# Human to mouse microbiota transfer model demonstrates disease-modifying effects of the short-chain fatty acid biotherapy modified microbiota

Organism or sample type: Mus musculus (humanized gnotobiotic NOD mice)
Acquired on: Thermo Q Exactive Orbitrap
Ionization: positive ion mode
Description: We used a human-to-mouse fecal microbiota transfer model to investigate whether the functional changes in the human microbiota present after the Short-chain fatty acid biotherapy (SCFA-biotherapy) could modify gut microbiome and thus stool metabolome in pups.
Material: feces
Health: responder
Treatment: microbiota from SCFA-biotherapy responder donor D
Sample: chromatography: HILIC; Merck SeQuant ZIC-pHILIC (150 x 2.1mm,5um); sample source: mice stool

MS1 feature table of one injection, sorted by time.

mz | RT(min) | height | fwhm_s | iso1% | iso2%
306.0813 | 12.62 | 2.3e6 | 16 | - | -
200.0277 | 12.62 | 2.2e6 | 17 | - | -
407.1659 | 12.62 | 1.6e6 | 17 | - | -
160.0349 | 12.62 | 1.5e6 | 12 | - | -
185.0876 | 12.62 | 1.3e6 | 11 | - | -
312.1557 | 12.62 | 1.2e6 | 13 | - | -
117.0682 | 12.63 | 3.8e6 | 16 | - | -
149.0876 | 12.63 | 1.4e6 | 13 | - | -
366.1302 | 12.63 | 1.2e6 | 26 | - | -
362.1754 | 12.65 | 3.8e6 | 24 | - | -
229.1311 | 12.65 | 2.2e6 | 13 | - | -
361.2084 | 12.65 | 1.1e6 | 33 | - | -
359.1618 | 12.65 | 1.1e6 | 20 | - | -
411.2606 | 12.65 | 1.1e6 | 26 | - | -
475.3261 | 12.66 | 4.0e6 | 86 | - | -
268.0929 | 12.66 | 3.7e6 | 21 | - | -
196.0976 | 12.66 | 3.0e6 | 14 | - | -
289.1398 | 12.66 | 2.3e6 | 27 | - | -
224.0557 | 12.66 | 2.0e6 | 18 | - | -
246.0378 | 12.66 | 1.5e6 | 13 | - | -
132.0658 | 12.66 | 1.3e6 | 17 | - | -
178.1080 | 12.68 | 4.7e6 | 17 | - | -
176.1286 | 12.68 | 4.5e6 | 13 | - | -
383.1547 | 12.68 | 2.8e6 | 20 | - | -
158.1180 | 12.68 | 1.8e6 | 14 | - | -
358.1366 | 12.68 | 1.5e6 | 15 | - | -
702.4972 | 12.68 | 1.2e6 | 56 | - | -
380.1813 | 12.68 | 1.1e6 | 21 | - | -
121.0814 | 12.68 | 1.1e6 | 16 | - | -
138.0527 | 12.69 | 4.5e6 | 18 | - | -
332.0761 | 12.69 | 2.1e6 | 13 | - | -
379.1714 | 12.69 | 1.6e6 | 16 | - | -
421.1637 | 12.69 | 1.1e6 | 16 | - | -
219.1346 | 12.71 | 4.8e6 | 21 | - | -
286.1270 | 12.71 | 3.7e6 | 19 | - | -
200.1764 | 12.71 | 3.4e6 | 19 | - | -
252.0595 | 12.71 | 3.1e6 | 17 | - | -
162.0554 | 12.71 | 2.7e6 | 15 | - | -
278.1541 | 12.71 | 1.4e6 | 17 | - | -
446.2727 | 12.71 | 9.9e5 | 12 | - | -
257.1135 | 12.71 | 9.7e5 | 35 | - | -
173.0926 | 12.72 | 4.6e6 | 22 | - | -
240.1347 | 12.72 | 3.2e6 | 18 | - | -
340.1247 | 12.72 | 2.1e6 | 23 | - | -
171.0962 | 12.72 | 1.9e6 | 16 | - | -
247.1655 | 12.72 | 1.2e6 | 22 | - | -
229.1855 | 12.72 | 1.1e6 | 11 | - | -
318.2030 | 12.74 | 3.8e6 | 15 | - | -
245.0637 | 12.74 | 2.2e6 | 27 | - | -
125.0430 | 12.74 | 1.2e6 | 15 | - | -
161.1006 | 12.74 | 1.1e6 | 21 | - | -
340.1872 | 12.75 | 1.8e6 | 21 | - | -
366.1774 | 12.75 | 1.7e6 | 19 | - | -
247.0581 | 12.75 | 1.6e6 | 15 | - | -
363.1769 | 12.75 | 1.0e6 | 5 | - | -
176.6032 | 12.75 | 9.9e5 | 12 | - | -
422.1661 | 12.75 | 9.8e5 | 14 | - | -
143.0343 | 12.77 | 3.7e6 | 15 | - | -
168.9465 | 12.77 | 3.3e6 | 66 | - | -
411.2243 | 12.77 | 3.1e6 | 28 | 24 | -
345.0797 | 12.77 | 2.9e6 | 15 | - | -
143.0818 | 12.77 | 2.1e6 | 15 | - | -
418.1970 | 12.77 | 1.2e6 | 22 | - | -
263.1242 | 12.77 | 1.2e6 | 40 | - | -
439.1878 | 12.77 | 1.0e6 | 35 | - | -
156.0771 | 12.78 | 4.1e6 | 27 | - | -
365.1735 | 12.78 | 2.5e6 | 18 | - | -
291.1555 | 12.78 | 2.3e6 | 70 | - | -
175.0605 | 12.78 | 2.0e6 | 23 | - | -
202.1082 | 12.78 | 1.9e6 | 30 | - | -
214.1190 | 12.78 | 1.8e6 | 16 | - | -
272.0766 | 12.78 | 1.7e6 | 24 | - | -
255.1073 | 12.78 | 9.7e5 | 25 | - | -
174.0766 | 12.80 | 4.3e6 | 40 | - | -
347.2292 | 12.80 | 3.2e6 | 16 | - | -
180.0872 | 12.80 | 2.8e6 | 20 | - | -
210.0978 | 12.80 | 2.0e6 | 14 | - | -
210.1130 | 12.80 | 1.9e6 | 25 | - | -
337.1622 | 12.80 | 1.6e6 | 25 | - | -
259.0928 | 12.80 | 1.4e6 | 25 | - | -
230.1030 | 12.80 | 1.3e6 | 17 | - | -
172.0721 | 12.80 | 1.3e6 | 24 | - | -
333.1775 | 12.80 | 1.3e6 | 22 | - | -
235.0928 | 12.81 | 1.1e6 | 18 | - | -
291.1190 | 12.83 | 1.3e6 | 27 | - | -
317.2189 | 12.84 | 4.1e6 | 25 | - | -
240.1088 | 12.84 | 1.8e6 | 20 | - | -
344.1938 | 12.84 | 1.7e6 | 16 | - | -
799.1719 | 12.84 | 1.5e6 | 21 | - | -
215.0532 | 12.86 | 4.2e6 | 18 | - | -
282.1794 | 12.86 | 2.1e6 | 19 | - | -
255.1457 | 12.86 | 1.9e6 | 15 | - | -
425.2401 | 12.86 | 1.6e6 | 16 | - | -
476.3295 | 12.86 | 1.1e6 | 116 | - | -
243.0965 | 12.87 | 2.3e6 | 24 | - | -
160.1079 | 12.87 | 2.0e6 | 15 | - | -
349.1111 | 12.87 | 1.9e6 | 18 | - | -
324.1304 | 12.87 | 1.7e6 | 55 | - | -
582.8293 | 12.87 | 1.5e6 | 12 | - | -
128.0765 | 12.87 | 1.2e6 | 12 | - | -
